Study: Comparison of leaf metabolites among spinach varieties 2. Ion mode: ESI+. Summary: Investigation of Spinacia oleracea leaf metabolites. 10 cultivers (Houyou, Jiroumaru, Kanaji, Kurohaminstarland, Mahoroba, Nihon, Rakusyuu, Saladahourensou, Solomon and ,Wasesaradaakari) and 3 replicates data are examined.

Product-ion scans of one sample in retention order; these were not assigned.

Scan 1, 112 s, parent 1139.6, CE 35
1081.6   100.0 | 1121.6   42.6 | 1010.6   3.2 | 1053.6   2.7 | 1082.7   2.6 | 1111.8   2.1

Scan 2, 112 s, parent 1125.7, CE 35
1067.7   100.0 | 1066.9   46.2 | 1107.7   32.3 | 1106.7   9.1 | 996.6   8.1 | 1066.1   6.4 | 1097.8   4.7 | 1039.6   3.8 | 995.6   3.0 | 1068.5   2.1

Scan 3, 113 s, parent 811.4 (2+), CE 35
736.7   100.0 | 680.5   46.1 | 737.5   20.3 | 679.8   17.6 | 788.2   15.4 | 1165.6   14.5 | 666.2   14.0 | 722.9   13.6 | 1164.6   11.5 | 793.4   8.4 | 789.0   8.1 | 802.1   7.3 | 1065.5   6.7 | 1066.5   6.1 | 794.2   5.9 | 1166.6   5.4 | 1222.6   5.2 | 1221.6   5.1

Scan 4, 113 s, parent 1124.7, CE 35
1066.6   100.0 | 1065.6   78.0 | 1106.7   25.0 | 1105.7   20.4 | 995.7   7.0 | 994.6   6.9 | 1038.7   4.3 | 1096.8   4.1 | 1095.7   2.9 | 1037.7   2.7 | 863.5   2.4 | 1067.7   2.1

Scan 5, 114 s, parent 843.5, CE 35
826.5   100.0

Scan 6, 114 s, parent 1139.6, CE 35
1081.6   100.0 | 1121.7   36.1 | 1010.6   4.1 | 1111.7   3.5 | 1053.7   2.9 | 1082.6   2.2

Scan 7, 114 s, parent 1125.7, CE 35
1067.7   100.0 | 1066.6   60.3 | 1107.7   27.6 | 1106.7   11.1 | 996.7   7.8 | 1039.6   4.6 | 995.6   4.1 | 1097.8   3.5 | 1038.5   3.4 | 1068.7   2.7 | 1096.7   2.3 | 865.6   2.0

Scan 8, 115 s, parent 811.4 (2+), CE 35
736.8   100.0 | 680.2   43.7 | 737.6   27.7 | 788.5   20.6 | 1165.5   15.5 | 681.0   14.2 | 666.2   12.5 | 793.8   11.0 | 722.8   10.2 | 1066.5   9.4 | 1164.6   9.1 | 1065.4   7.0 | 1222.6   6.9 | 1166.7   6.0 | 801.9   5.3 | 1221.6   4.6 | 787.9   4.6 | 667.0   4.4

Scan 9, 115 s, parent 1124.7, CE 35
1066.6   100.0 | 1065.7   33.9 | 1106.7   26.4 | 1105.6   6.6 | 995.6   5.7 | 994.7   4.0 | 1038.6   3.9 | 1096.8   3.5

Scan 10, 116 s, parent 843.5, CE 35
555.6   100.0 | 826.6   48.0 | 820.4   21.1

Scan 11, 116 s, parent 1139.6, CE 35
1081.6   100.0 | 1121.6   40.8 | 1010.7   3.7 | 1111.6   3.1 | 1053.6   3.0 | 1082.5   2.6

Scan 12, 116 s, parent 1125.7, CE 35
1067.7   100.0 | 1066.6   34.5 | 1107.7   28.4 | 996.6   7.0 | 1039.7   4.7 | 1106.7   4.5 | 1097.7   4.0 | 995.7   2.5

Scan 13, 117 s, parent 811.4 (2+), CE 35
736.8   100.0 | 680.2   51.9 | 737.5   38.2 | 788.6   21.5 | 681.0   21.4 | 1165.6   15.2 | 793.7   13.2 | 723.1   13.1 | 666.3   10.0 | 1222.7   9.6 | 1164.8   9.3 | 1066.5   7.2 | 728.2   7.0 | 1166.6   7.0 | 1223.6   5.4 | 308.2   4.2 | 794.6   4.2 | 995.6   4.1

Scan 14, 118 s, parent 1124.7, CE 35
1066.7   100.0 | 1065.7   76.3 | 1106.7   26.9 | 1105.7   17.9 | 995.7   8.2 | 994.6   6.5 | 1038.7   4.3 | 1096.7   4.1 | 1037.7   3.0 | 1095.6   2.8 | 863.4   2.5

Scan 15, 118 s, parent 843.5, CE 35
761.7   100.0 | 673.5   62.8 | 682.6   43.5 | 488.2   34.1 | 707.4   20.0

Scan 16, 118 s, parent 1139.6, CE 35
1081.6   100.0 | 1121.7   38.6 | 1010.6   4.3 | 1082.6   3.8 | 1053.5   3.1 | 1111.7   3.1

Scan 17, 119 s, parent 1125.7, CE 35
1067.6   100.0 | 1066.6   45.0 | 1107.7   24.6 | 1106.8   7.9 | 996.7   7.4 | 995.7   5.4 | 1097.8   2.9 | 1039.7   2.5

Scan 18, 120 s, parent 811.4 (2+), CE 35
736.7   100.0 | 680.2   48.1 | 737.6   23.6 | 788.2   15.9 | 666.1   14.5 | 1164.5   14.1 | 1165.5   13.6 | 722.8   13.4 | 681.1   11.8 | 789.0   7.7 | 1221.6   7.0 | 801.8   6.9 | 728.2   6.7 | 793.7   6.5 | 1065.4   6.1 | 1222.6   5.8 | 1066.5   5.1 | 1166.5   4.4

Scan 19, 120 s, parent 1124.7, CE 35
1066.7   100.0 | 1065.8   73.9 | 1106.7   29.5 | 1105.7   12.9 | 995.6   7.2 | 1096.7   4.8 | 994.6   4.7 | 1038.6   3.9 | 1037.6   2.6 | 1095.7   2.2 | 1067.7   2.0

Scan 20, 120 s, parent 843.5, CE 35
833.3   100.0 | 631.5   69.8 | 712.5   28.7

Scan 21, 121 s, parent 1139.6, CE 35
1081.6   100.0 | 1121.7   41.1 | 1010.6   3.4 | 1111.7   3.3 | 1082.7   2.6 | 1053.7   2.3

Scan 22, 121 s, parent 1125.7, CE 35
1067.6   100.0 | 1066.6   82.6 | 1107.7   26.9 | 1106.7   18.1 | 1065.9   7.1 | 996.6   6.8 | 995.7   5.3 | 1097.6   4.8 | 1039.6   3.9 | 1096.6   2.8 | 864.6   2.7 | 1038.6   2.5 | 994.9   2.4

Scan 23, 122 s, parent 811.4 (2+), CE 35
737.1   100.0 | 680.2   53.1 | 736.3   37.1 | 788.7   22.4 | 1164.7   17.8 | 681.0   15.4 | 1165.6   14.6 | 722.7   14.4 | 666.3   12.3 | 1222.6   10.5 | 787.9   9.8 | 793.8   9.1 | 801.8   7.5 | 1066.5   6.9 | 728.0   6.2 | 738.0   5.9 | 1065.6   5.3 | 1221.6   5.3

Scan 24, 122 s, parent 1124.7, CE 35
1066.6   100.0 | 1065.7   36.1 | 1106.7   23.8 | 1105.9   8.1 | 995.7   7.3 | 1096.7   4.1 | 1038.6   3.1 | 994.6   2.5

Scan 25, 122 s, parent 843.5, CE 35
769.4   100.0 | 696.4   57.7 | 661.3   24.9 | 761.4   22.2 | 826.6   19.5 | 715.4   15.8 | 798.6   4.2

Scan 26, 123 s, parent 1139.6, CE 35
1081.6   100.0 | 1121.6   36.3 | 1010.6   4.6 | 1111.6   3.4 | 1082.7   3.3

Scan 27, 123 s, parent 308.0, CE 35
280.1   100.0 | 244.1   83.0 | 266.0   51.4 | 202.0   28.1 | 245.2   10.6 | 208.0   8.1 | 175.1   7.2 | 209.1   6.7 | 180.1   3.2 | 238.1   2.8 | 216.1   2.5

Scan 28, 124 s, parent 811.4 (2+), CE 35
737.0   100.0 | 680.3   26.7 | 1165.6   12.5 | 681.0   12.1 | 722.8   12.1 | 788.4   11.6 | 737.9   9.0 | 793.8   7.4 | 1164.5   7.0 | 666.2   6.6 | 1066.6   6.1 | 1222.7   5.4 | 802.0   4.6 | 1166.7   4.5 | 667.0   4.2 | 1065.6   4.1 | 1221.8   3.9 | 723.7   3.8

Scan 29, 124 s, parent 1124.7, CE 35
1066.7   100.0 | 1065.7   48.0 | 1106.7   22.8 | 1105.8   11.0 | 995.6   6.8 | 1038.7   4.4 | 1096.7   3.5 | 994.6   3.4 | 1037.8   2.4

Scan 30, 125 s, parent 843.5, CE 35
548.2   100.0

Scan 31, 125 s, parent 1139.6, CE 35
1081.6   100.0 | 1121.6   44.6 | 1081.0   6.0 | 1010.6   4.0 | 1082.6   3.0 | 1111.6   2.4 | 1053.6   2.3

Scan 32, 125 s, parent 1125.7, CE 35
1067.6   100.0 | 1066.6   86.9 | 1107.7   31.6 | 1106.7   22.5 | 1066.0   18.1 | 996.6   7.5 | 995.7   5.5 | 1097.8   4.6 | 1039.6   3.7 | 1096.7   2.6 | 865.6   2.3 | 1038.6   2.2 | 864.6   2.1

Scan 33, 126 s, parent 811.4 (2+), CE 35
736.6   100.0 | 680.1   47.7 | 737.4   17.2 | 1164.5   16.0 | 666.3   12.8 | 788.6   12.2 | 787.9   9.4 | 1165.5   9.0 | 723.2   9.0 | 681.1   7.6 | 793.3   7.4 | 722.4   7.2 | 1065.5   6.9 | 1221.6   6.4 | 1222.6   4.9 | 1066.6   4.8 | 727.7   3.6 | 802.1   3.2

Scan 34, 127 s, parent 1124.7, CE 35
1066.7   100.0 | 1065.7   37.5 | 1106.7   29.0 | 1105.7   7.9 | 995.7   6.7 | 1096.7   4.2 | 1067.7   4.0 | 1038.7   3.3 | 994.8   3.2 | 899.6   2.1

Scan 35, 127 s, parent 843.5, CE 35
553.5   100.0 | 677.3   69.9 | 723.7   62.4 | 606.5   53.9 | 825.8   27.7 | 680.9   25.8 | 826.5   21.9

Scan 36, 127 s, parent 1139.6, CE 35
1081.6   100.0 | 1121.6   34.8 | 1010.6   3.5 | 1111.8   3.4 | 1053.6   2.5

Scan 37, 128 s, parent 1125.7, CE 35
1067.6   100.0 | 1066.7   59.7 | 1107.6   29.5 | 1106.7   12.6 | 996.7   6.4 | 995.7   6.2 | 1065.9   5.6 | 1039.7   3.9 | 1097.7   2.8 | 1096.7   2.4

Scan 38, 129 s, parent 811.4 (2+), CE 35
736.6   100.0 | 680.5   31.8 | 679.9   25.0 | 737.5   19.9 | 1164.6   15.1 | 788.6   14.1 | 666.1   11.9 | 1165.6   11.6 | 723.1   8.7 | 787.8   8.7 | 801.9   8.0 | 1065.5   7.5 | 1221.5   6.0 | 793.2   5.7 | 722.4   5.4 | 1066.5   5.3 | 727.8   5.1 | 1166.6   4.1

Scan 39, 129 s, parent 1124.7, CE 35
1065.7   100.0 | 1066.6   85.5 | 1106.6   24.4 | 1105.7   21.9 | 994.6   7.3 | 995.7   6.4 | 1096.7   4.1 | 1038.6   3.4 | 1037.7   3.3 | 1095.7   3.2 | 863.5   2.1

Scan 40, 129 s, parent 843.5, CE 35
724.6   100.0 | 820.9   57.7 | 826.8   31.0

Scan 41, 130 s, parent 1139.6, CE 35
1081.6   100.0 | 1121.6   37.0 | 1010.5   3.7 | 1053.7   3.1 | 1111.8   2.4

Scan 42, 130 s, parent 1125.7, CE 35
1067.7   100.0 | 1066.6   63.3 | 1107.7   27.0 | 1106.7   15.1 | 1065.9   8.1 | 995.8   6.5 | 996.6   5.0 | 1097.7   4.7 | 1038.5   3.2 | 1039.7   3.1

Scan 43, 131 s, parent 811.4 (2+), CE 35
736.6   100.0 | 680.1   47.4 | 1164.5   16.4 | 737.5   15.2 | 788.5   13.0 | 1165.6   10.5 | 722.4   9.0 | 787.8   8.5 | 1221.5   7.4 | 666.5   7.3 | 680.9   7.3 | 1065.5   7.1 | 723.1   6.8 | 793.2   6.7 | 665.8   6.1 | 802.1   5.7 | 794.0   5.3 | 1066.5   5.1

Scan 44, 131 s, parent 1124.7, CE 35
1066.6   100.0 | 1065.6   71.5 | 1106.7   24.8 | 1105.7   16.9 | 994.6   6.1 | 995.6   5.9 | 1038.7   4.1 | 1096.8   3.8 | 1037.6   2.6 | 1095.7   2.5 | 864.5   2.1 | 863.4   2.1

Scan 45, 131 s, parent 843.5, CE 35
648.2   100.0 | 812.1   84.4 | 463.9   77.3 | 760.8   61.0 | 825.7   40.4 | 245.0   30.3 | 826.6   20.2

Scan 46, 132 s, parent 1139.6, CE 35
1081.6   100.0 | 1121.6   42.3 | 1010.7   3.9 | 1082.6   3.0 | 1053.6   3.0 | 1111.6   2.4

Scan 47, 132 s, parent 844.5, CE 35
801.6   100.0

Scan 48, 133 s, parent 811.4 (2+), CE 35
736.9   100.0 | 680.3   50.7 | 737.7   30.2 | 788.4   29.4 | 1165.5   16.0 | 681.1   15.3 | 794.2   11.6 | 666.3   10.7 | 722.8   10.4 | 1222.7   9.4 | 1164.5   8.6 | 802.1   7.4 | 667.1   7.2 | 1066.5   6.9 | 1065.6   5.4 | 1166.6   5.2 | 723.4   5.2 | 728.5   4.1

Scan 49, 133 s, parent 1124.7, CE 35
1066.7   100.0 | 1065.8   51.5 | 1106.7   26.6 | 1105.8   10.5 | 995.7   7.4 | 994.7   4.8 | 1038.6   4.7 | 1096.8   3.5 | 863.7   2.2 | 864.6   2.0

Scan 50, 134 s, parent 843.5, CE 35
803.7   100.0

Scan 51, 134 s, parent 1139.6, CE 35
1081.6   100.0 | 1121.7   36.4 | 1010.6   3.7 | 1053.7   3.4 | 1082.6   3.3 | 1111.7   2.3

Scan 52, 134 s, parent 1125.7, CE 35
1067.7   100.0 | 1066.6   36.4 | 1107.7   27.3 | 1106.8   8.3 | 996.7   5.6 | 1039.6   4.0 | 995.7   2.9 | 1097.8   2.4

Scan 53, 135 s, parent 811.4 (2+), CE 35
736.8   100.0 | 680.3   51.2 | 737.5   32.6 | 723.1   17.2 | 666.1   16.3 | 1165.6   15.1 | 788.5   13.8 | 681.1   11.3 | 1066.6   10.4 | 1222.6   9.0 | 728.0   7.7 | 1223.6   7.5 | 1065.8   5.6 | 802.1   5.6 | 756.4   4.6 | 1164.5   4.3 | 793.9   4.2 | 1166.5   4.0

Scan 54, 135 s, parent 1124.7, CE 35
1065.6   100.0 | 1066.6   96.4 | 1106.7   24.7 | 1105.7   22.1 | 995.7   7.0 | 994.7   6.2 | 1095.7   4.0 | 1037.7   3.3 | 1038.7   3.2 | 1096.8   3.0 | 863.5   2.2 | 1062.8   2.2

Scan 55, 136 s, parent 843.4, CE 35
697.5   100.0 | 673.9   69.5 | 626.5   59.6 | 695.9   42.2

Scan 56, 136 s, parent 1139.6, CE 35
1081.6   100.0 | 1121.6   39.5 | 1010.5   2.9 | 1082.7   2.8 | 1053.6   2.5 | 1111.6   2.2

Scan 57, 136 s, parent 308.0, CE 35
280.1   100.0 | 244.1   86.0 | 266.0   54.0 | 202.0   31.0 | 245.2   12.4 | 209.1   10.4 | 175.1   7.8 | 208.0   6.9 | 238.1   3.8 | 180.1   2.8 | 216.2   2.5

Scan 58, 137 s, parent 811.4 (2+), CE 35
736.7   100.0 | 680.2   44.4 | 737.6   19.7 | 788.2   16.3 | 1165.5   13.0 | 1164.5   12.1 | 722.8   11.7 | 666.1   9.5 | 793.6   9.0 | 681.0   8.4 | 1066.4   6.7 | 789.0   6.0 | 801.8   5.8 | 1065.5   5.4 | 1222.6   4.7 | 1166.6   4.3 | 728.1   4.1 | 667.0   3.6

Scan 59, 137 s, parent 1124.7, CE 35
1066.6   100.0 | 1065.7   69.6 | 1106.7   25.8 | 1105.7   16.4 | 995.8   6.6 | 994.6   5.6 | 1038.7   4.2 | 1096.7   3.8 | 1037.7   2.4 | 1095.7   2.3 | 1067.6   2.2

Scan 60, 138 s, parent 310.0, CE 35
282.0   100.0 | 246.1   56.6 | 268.0   53.6 | 244.0   27.0 | 204.0   18.1 | 247.1   7.1 | 202.0   6.8 | 177.0   6.0 | 245.1   5.5 | 208.1   4.5 | 209.2   3.9 | 174.9   3.6 | 210.1   3.3 | 240.0   3.1 | 211.1   3.1 | 225.0   2.2

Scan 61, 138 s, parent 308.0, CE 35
280.1   100.0 | 244.1   86.9 | 266.0   46.8 | 202.1   29.8 | 245.2   12.5 | 209.2   8.0 | 175.0   8.0 | 208.1   5.8 | 216.2   3.2 | 180.1   3.1 | 238.0   2.9 | 223.1   2.8

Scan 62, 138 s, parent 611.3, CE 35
449.3   100.0 | 398.3   86.9 | 448.3   42.3 | 397.3   41.3 | 578.2   26.2 | 450.3   19.2 | 399.3   15.9 | 195.0   11.7 | 437.2   11.6 | 366.3   10.8 | 369.3   8.5 | 579.4   7.3 | 436.2   6.8 | 196.1   6.1 | 365.3   5.7 | 236.2   5.5 | 368.3   5.4 | 593.2   4.6

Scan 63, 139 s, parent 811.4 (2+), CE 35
736.7   100.0 | 680.1   47.6 | 737.5   16.2 | 788.2   15.4 | 1164.6   14.2 | 1165.6   10.7 | 722.7   10.3 | 793.6   9.3 | 681.0   8.6 | 666.5   7.2 | 801.8   6.8 | 665.8   6.1 | 1065.5   6.1 | 789.0   5.5 | 1221.6   5.3 | 1222.6   5.1 | 728.2   4.5 | 1066.5   3.8

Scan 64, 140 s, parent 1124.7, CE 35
1066.7   100.0 | 1065.7   75.2 | 1106.7   27.2 | 1105.6   16.9 | 995.7   6.6 | 994.6   6.0 | 1038.6   5.1 | 1096.6   4.2 | 1095.6   3.0 | 1037.6   2.5 | 864.5   2.1

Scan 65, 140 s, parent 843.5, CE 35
744.5   100.0 | 755.9   48.5 | 811.3   20.5 | 681.8   18.6

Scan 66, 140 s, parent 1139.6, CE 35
1081.6   100.0 | 1121.6   36.9 | 1053.7   3.6 | 1111.6   3.2 | 1082.7   2.7 | 1010.7   2.6

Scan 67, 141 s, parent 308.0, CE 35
280.0   100.0 | 244.1   84.5 | 265.9   50.7 | 202.0   29.4 | 245.2   10.0 | 175.1   8.6 | 209.1   8.0 | 208.0   8.0 | 238.1   3.4 | 180.1   3.1 | 223.1   2.2 | 216.0   2.0

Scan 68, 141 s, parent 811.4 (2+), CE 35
736.8   100.0 | 680.6   33.2 | 737.6   26.4 | 679.9   24.6 | 788.3   15.8 | 1164.6   14.5 | 1165.6   13.8 | 793.6   11.0 | 666.1   10.9 | 722.8   10.8 | 789.0   7.6 | 1065.6   6.1 | 1166.6   5.7 | 1221.7   5.2 | 1066.5   5.1 | 1222.6   5.0 | 801.9   5.0 | 727.8   4.6

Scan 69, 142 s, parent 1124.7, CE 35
1066.7   100.0 | 1065.8   48.6 | 1106.7   28.3 | 1105.7   10.4 | 995.6   7.3 | 1038.7   3.7 | 994.6   3.4 | 1096.7   3.0 | 864.4   2.4

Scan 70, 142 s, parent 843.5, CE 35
554.0   100.0 | 746.1   94.5 | 825.9   64.6 | 337.3   59.4 | 768.9   56.8 | 821.3   41.3 | 683.1   35.0

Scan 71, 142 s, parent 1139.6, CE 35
1081.6   100.0 | 1121.6   42.2 | 1081.0   7.5 | 1010.5   5.3 | 1053.7   3.5 | 1111.6   2.6 | 1082.6   2.5

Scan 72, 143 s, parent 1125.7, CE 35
1066.6   100.0 | 1067.7   83.3 | 1106.6   22.8 | 1107.7   21.3 | 995.7   5.9 | 996.7   5.3 | 1096.6   4.2 | 1038.6   3.3 | 1097.7   2.9 | 1039.7   2.7 | 994.8   2.3

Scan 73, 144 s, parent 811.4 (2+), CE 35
736.8   100.0 | 680.2   37.4 | 737.6   23.2 | 1165.5   17.1 | 681.0   16.2 | 788.3   15.5 | 723.1   13.5 | 666.1   9.4 | 1164.5   8.1 | 1222.5   7.0 | 802.1   6.9 | 1066.5   6.9 | 789.0   6.0 | 666.8   5.6 | 793.4   5.1 | 1065.5   4.8 | 722.2   4.4 | 794.0   4.4

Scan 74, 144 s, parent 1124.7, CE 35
1066.6   100.0 | 1065.7   64.0 | 1106.7   24.5 | 1105.6   14.0 | 995.6   6.1 | 994.7   5.5 | 1038.7   3.6 | 1096.7   3.2 | 1037.7   2.6 | 864.6   2.4 | 1095.7   2.4
